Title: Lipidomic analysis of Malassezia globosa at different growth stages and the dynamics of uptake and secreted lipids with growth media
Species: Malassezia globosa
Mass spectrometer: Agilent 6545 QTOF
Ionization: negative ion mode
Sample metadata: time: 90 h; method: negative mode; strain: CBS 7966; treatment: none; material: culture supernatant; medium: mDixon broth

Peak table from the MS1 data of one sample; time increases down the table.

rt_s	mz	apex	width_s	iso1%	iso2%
356	384.295	1.3e3	5	-	-
356	376.264	1.3e3	5	-	-
356	156.014	1.1e3	4	-	-
356	109.041	1.6e3	6	-	-
356	113.002	1.6e3	2	-	-
357	354.303	1.0e3	5	-	-
358	231.011	1.0e3	2	-	-
358	116.025	1.5e3	3	-	-
358	112.007	1.2e3	2	-	-
359	284.268	9.9e2	5	-	-
360	246.027	1.1e3	20	-	-
363	187.003	1.5e3	3	-	-
364	797.529	1.5e3	4	-	-
364	841.555	1.2e3	3	45	-
364	218.032	1.4e3	8	-	-
365	753.504	2.3e3	4	38	18
365	709.476	3.1e3	4	44	22
366	167.975	1.4e3	3	-	-
367	449.314	1.4e3	4	-	-
367	219.028	1.2e3	11	-	-
367	161.004	1.0e3	4	-	-
368	163.113	1.5e3	3	-	-
368	186.007	1.3e3	5	-	-
368	129.021	1.8e3	9	-	-
369	230.014	1.2e3	4	-	-
370	248.025	1.6e3	6	-	-
371	233.009	1.4e3	4	-	-
372	174.024	1.3e3	9	-	-
373	303.234	1.9e3	3	-	-
374	109.041	1.3e3	11	-	-
374	262.038	1.1e3	11	-	-
375	300.264	1.6e3	4	-	-
377	246.027	1.1e3	8	-	-
377	107.026	1.4e3	2	-	-
377	147.009	1.2e3	4	-	-
379	187.004	1.4e3	7	-	-
379	174.007	1.6e3	10	-	-
380	982.990	2.6e3	7	-	-
380	201.023	1.5e3	5	-	-
380	149.004	1.1e3	5	-	-
380	157.015	3.0e3	5	-	-
380	303.233	1.3e3	2	-	-
381	779.548	1.1e3	3	45	-
381	249.021	1.6e3	8	-	-
381	380.318	1.7e3	3	-	-
381	822.590	1.3e3	3	-	-
382	297.244	1.1e3	3	-	-
382	175.003	2.2e3	7	-	-
383	133.010	1.9e3	5	-	-
383	129.020	1.5e3	3	-	-
383	103.002	1.0e3	2	-	-
384	471.277	1.1e3	5	-	-
384	119.025	1.6e3	3	-	-
384	428.320	1.3e3	4	-	-
385	428.271	1.6e3	3	-	-
385	115.921	1.3e3	5	-	-
385	255.234	1.1e3	5	-	-
385	297.154	1.0e3	5	-	-
386	293.179	2.2e3	5	-	-
386	132.923	1.5e3	3	-	-
386	239.061	1.4e3	6	-	-
386	421.228	1.4e3	2	-	-
386	395.264	1.4e3	3	-	-
386	423.296	1.4e3	4	46	-
386	339.234	1.0e3	3	-	-
386	409.280	2.1e3	3	-	-
386	265.149	1.3e3	3	-	-
386	489.280	1.2e3	4	-	-
386	143.901	1.1e3	3	-	-
387	253.218	2.9e3	4	-	-
387	241.218	1.1e3	4	-	-
387	313.079	1.1e3	2	-	-
387	223.028	1.4e3	4	-	-
390	515.322	1.2e3	4	-	-
390	247.024	1.5e3	6	-	-
391	187.003	1.6e3	7	-	-
391	174.828	1.6e3	3	-	-
391	248.024	1.3e3	9	-	-
392	354.303	2.2e3	4	-	-
392	232.012	1.6e3	7	-	-
392	246.027	1.4e3	6	-	-
392	157.015	2.5e3	8	-	-
393	233.009	2.0e3	5	-	-
393	175.021	1.8e3	7	-	-
393	174.007	1.8e3	8	-	-
394	149.004	1.1e3	2	-	-
394	982.990	1.9e3	8	-	-
394	176.021	1.1e3	2	-	-
396	1089.673	1.0e3	4	55	-
396	542.283	1.4e3	4	-	-
396	159.027	1.4e3	4	-	-
396	109.041	1.4e3	5	-	-
396	500.273	2.8e3	4	-	-
396	487.291	2.3e3	3	-	-
396	115.920	2.0e3	7	-	-
396	255.234	1.9e3	5	-	-
396	489.280	1.8e3	5	41	-
396	530.297	1.6e3	3	-	-
396	312.174	1.2e3	2	-	-
396	528.284	1.1e3	3	-	-
